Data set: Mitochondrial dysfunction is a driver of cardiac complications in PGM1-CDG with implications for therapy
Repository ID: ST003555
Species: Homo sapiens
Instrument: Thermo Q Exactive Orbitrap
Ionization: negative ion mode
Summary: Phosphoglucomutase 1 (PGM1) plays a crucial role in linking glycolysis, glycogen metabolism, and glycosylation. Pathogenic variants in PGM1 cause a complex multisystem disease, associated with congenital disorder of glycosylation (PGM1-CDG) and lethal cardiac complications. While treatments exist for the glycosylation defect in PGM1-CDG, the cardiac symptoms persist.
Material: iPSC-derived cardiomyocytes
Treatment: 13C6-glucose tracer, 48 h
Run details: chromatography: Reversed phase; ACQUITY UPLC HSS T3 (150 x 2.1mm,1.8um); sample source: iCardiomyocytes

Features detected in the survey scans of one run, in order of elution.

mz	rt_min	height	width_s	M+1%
505.989	18.37	4.1e6	30	12
532.988	18.37	5.5e5	31	-
212.075	18.38	1.3e7	5	-
511.006	18.38	3.9e6	29	-
141.017	18.39	1.5e7	3	-
119.035	18.39	4.4e6	3	-
116.921	18.40	3.1e6	4	-
133.014	18.41	4.8e6	4	-
119.035	18.43	4.6e6	5	-
133.014	18.47	5.1e6	4	-
132.923	18.48	3.6e6	32	-
116.921	18.48	3.3e6	6	-
137.024	18.48	6.5e5	25	-
154.124	18.48	5.0e5	36	-
119.035	18.52	4.3e6	5	-
212.075	18.53	1.3e7	13	-
116.929	18.54	1.5e7	6	-
133.014	18.54	4.3e6	5	-
99.045	18.57	1.0e6	85	-
130.944	18.60	1.2e7	36	-
116.921	18.61	3.1e6	8	-
240.124	18.61	8.1e5	25	13
133.014	18.67	4.7e6	34	-
171.066	18.67	2.4e6	22	9
119.035	18.68	4.5e6	8	-
87.045	18.71	1.6e7	4	-
212.075	18.73	1.3e7	8	-
116.921	18.74	3.1e6	6	-
143.071	18.74	1.5e6	45	8
240.124	18.74	6.5e5	6	-
195.150	18.76	4.6e5	51	-
186.114	18.80	3.4e6	13	-
116.929	18.81	1.6e7	4	-
212.075	18.81	1.3e7	3	-
230.140	18.81	7.7e5	30	-
240.124	18.84	5.2e5	6	-
87.045	18.92	1.6e7	4	-
186.114	18.95	4.3e6	24	9
129.019	18.95	5.8e5	126	-
240.124	18.98	4.4e5	9	-
110.025	19.01	4.7e5	25	-
210.150	19.02	2.9e6	24	-
185.082	19.04	9.5e5	32	-
284.223	19.04	9.0e5	28	21
401.338	19.04	7.6e5	26	23
371.291	19.05	4.7e5	27	27
119.035	19.06	4.9e6	30	-
132.923	19.07	4.3e6	18	-
355.259	19.07	9.5e5	27	-
99.006	19.07	5.6e5	64	-
328.249	19.07	5.2e5	28	22
385.306	19.07	4.4e5	28	-
357.275	19.08	8.5e5	28	24
282.207	19.08	4.7e5	30	-
113.022	19.11	1.2e6	85	-
181.010	19.11	7.0e5	35	-
103.040	19.16	5.5e6	92	-
218.140	19.16	5.1e6	94	-
158.119	19.16	4.6e6	57	-
116.921	19.16	4.5e6	27	-
159.103	19.17	5.7e6	57	-
223.020	19.17	5.3e6	10	7
295.202	19.17	8.0e5	25	18
263.012	19.17	5.4e5	37	-
141.015	19.21	1.4e6	2	-
305.061	19.25	5.8e5	22	-
323.072	19.27	3.9e6	23	-
342.043	19.27	3.5e6	20	19
302.051	19.27	3.4e6	23	18
325.078	19.27	3.2e6	23	-
326.082	19.27	2.6e6	24	-
327.085	19.27	1.5e6	23	-
344.050	19.27	1.4e6	20	-
304.058	19.27	1.3e6	23	-
346.057	19.27	1.0e6	18	-
328.088	19.27	7.6e5	23	-
345.053	19.27	5.8e5	20	-
347.060	19.27	5.1e5	21	-
329.092	19.27	4.5e5	21	-
322.068	19.28	8.8e6	23	-
324.075	19.28	5.7e6	23	-
306.065	19.29	8.4e5	23	-
307.068	19.29	4.7e5	23	-
240.051	19.30	5.6e5	23	-
132.924	19.33	5.5e6	11	-
368.153	19.34	2.6e6	8	11
345.275	19.34	5.9e5	27	25
100.934	19.39	1.0e7	51	-
223.020	19.39	5.7e6	33	-
99.926	19.39	3.2e6	206	-
101.934	19.39	1.2e6	132	-
209.004	19.39	6.7e5	38	-
197.043	19.39	5.4e5	65	-
127.001	19.40	4.0e6	70	4
305.022	19.40	1.6e6	32	-
156.991	19.40	1.3e6	52	-
185.043	19.40	1.2e6	70	-
365.031	19.40	1.1e6	13	-
128.950	19.40	1.1e6	146	-
98.939	19.40	4.7e5	118	-
